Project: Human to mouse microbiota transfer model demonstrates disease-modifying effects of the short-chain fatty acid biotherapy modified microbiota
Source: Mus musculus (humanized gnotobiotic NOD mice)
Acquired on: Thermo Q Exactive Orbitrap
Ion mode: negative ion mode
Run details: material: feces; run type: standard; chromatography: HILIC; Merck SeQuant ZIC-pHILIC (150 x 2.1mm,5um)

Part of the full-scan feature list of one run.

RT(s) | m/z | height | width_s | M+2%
50 | 98.9667 | 9.8e4 | 75 | -
69 | 107.0361 | 1.5e5 | 12 | -
69 | 111.0562 | 8.3e4 | 10 | -
69 | 163.0623 | 7.1e4 | 12 | -
69 | 92.0253 | 6.4e4 | 9 | -
69 | 120.0566 | 6.0e4 | 21 | -
69 | 138.0671 | 4.7e4 | 12 | -
69 | 186.0781 | 3.7e4 | 14 | -
69 | 147.0672 | 3.0e4 | 18 | -
73 | 145.0516 | 7.4e4 | 12 | -
73 | 136.0515 | 6.7e4 | 12 | -
73 | 134.0359 | 4.7e4 | 17 | -
73 | 121.0518 | 4.6e4 | 12 | -
73 | 133.0517 | 4.5e4 | 10 | -
74 | 132.0566 | 9.0e4 | 10 | -
74 | 130.0409 | 3.9e4 | 8 | -
77 | 311.8918 | 3.8e4 | 36 | -
89 | 132.0566 | 7.5e4 | 11 | -
91 | 101.9807 | 1.3e5 | 59 | -
91 | 105.0456 | 4.6e4 | 11 | -
91 | 186.0780 | 3.5e4 | 14 | -
95 | 122.0360 | 5.5e4 | 8 | -
95 | 121.0518 | 4.7e4 | 4 | -
96 | 100.9880 | 3.9e4 | 17 | -
109 | 107.0361 | 1.2e5 | 4 | -
109 | 145.0515 | 7.7e4 | 5 | -
109 | 163.0623 | 5.0e4 | 15 | -
109 | 118.0409 | 3.4e4 | 5 | -
109 | 177.0781 | 3.0e4 | 5 | -
119 | 100.9880 | 3.6e4 | 17 | -
121 | 156.9520 | 2.9e4 | 99 | -
131 | 132.0566 | 1.2e5 | 8 | -
131 | 136.0514 | 1.1e5 | 4 | -
131 | 145.0516 | 1.0e5 | 10 | -
131 | 91.0300 | 1.0e5 | 8 | -
131 | 111.0563 | 9.0e4 | 8 | -
131 | 92.0253 | 8.5e4 | 5 | -
131 | 163.0623 | 7.5e4 | 11 | -
131 | 120.0566 | 7.1e4 | 11 | -
131 | 148.0515 | 6.4e4 | 5 | -
131 | 133.0518 | 6.3e4 | 4 | -
131 | 110.0358 | 6.3e4 | 4 | -
131 | 150.0671 | 5.9e4 | 9 | -
131 | 118.0409 | 5.3e4 | 6 | -
131 | 134.0359 | 5.1e4 | 7 | -
131 | 130.0409 | 4.9e4 | 9 | -
131 | 186.0782 | 4.7e4 | 7 | -
131 | 147.0674 | 4.5e4 | 7 | -
131 | 121.0518 | 4.4e4 | 14 | -
131 | 105.0456 | 4.4e4 | 14 | -
131 | 189.0777 | 4.0e4 | 5 | -
131 | 95.0249 | 3.8e4 | 6 | -
131 | 175.0622 | 3.3e4 | 11 | -
131 | 162.0672 | 3.2e4 | 12 | -
131 | 177.0783 | 2.9e4 | 16 | -
131 | 107.0249 | 2.9e4 | 7 | -
131 | 96.9881 | 2.9e4 | 84 | -
135 | 100.9880 | 3.6e4 | 8 | -
152 | 101.9807 | 1.2e5 | 97 | -
153 | 100.9880 | 3.6e4 | 9 | -
154 | 107.0361 | 1.3e5 | 6 | -
154 | 122.0360 | 4.3e4 | 9 | -
170 | 136.0515 | 8.8e4 | 4 | -
170 | 121.0519 | 6.3e4 | 4 | -
170 | 138.0671 | 5.5e4 | 5 | -
170 | 107.0442 | 5.2e4 | 7 | -
170 | 110.0358 | 4.5e4 | 15 | -
180 | 107.0361 | 1.6e5 | 4 | -
180 | 136.0515 | 8.0e4 | 5 | -
180 | 92.0253 | 6.6e4 | 4 | -
180 | 736.1373 | 4.9e4 | 13 | -
180 | 186.0781 | 3.4e4 | 13 | -
181 | 121.0518 | 5.4e4 | 5 | -
181 | 87.0450 | 4.9e4 | 44 | -
181 | 177.0782 | 4.2e4 | 14 | -
185 | 666.0594 | 9.9e4 | 15 | -
185 | 282.9106 | 3.2e4 | 54 | -
188 | 116.9285 | 1.4e5 | 4 | -
188 | 163.0622 | 1.2e5 | 4 | -
188 | 121.0518 | 1.2e5 | 5 | -
188 | 148.0515 | 1.1e5 | 4 | -
188 | 133.0518 | 9.4e4 | 4 | -
188 | 122.0359 | 9.0e4 | 5 | -
188 | 175.0622 | 5.5e4 | 7 | -
188 | 118.0410 | 5.4e4 | 13 | -
188 | 162.0672 | 4.5e4 | 4 | -
188 | 173.0828 | 4.2e4 | 12 | -
188 | 125.0356 | 3.2e4 | 5 | -
188 | 149.0468 | 3.0e4 | 12 | -
189 | 441.2026 | 4.8e4 | 20 | -
191 | 91.0217 | 5.8e4 | 4 | -
192 | 337.2051 | 9.8e4 | 21 | -
193 | 421.2262 | 8.7e4 | 21 | -
193 | 425.2576 | 4.2e4 | 13 | -
193 | 700.4797 | 3.3e4 | 12 | -
193 | 367.3574 | 3.2e4 | 9 | -
194 | 441.2521 | 7.4e4 | 18 | -
195 | 459.3263 | 1.3e5 | 16 | -
195 | 381.2307 | 5.9e4 | 20 | -
195 | 220.9361 | 4.0e4 | 44 | -
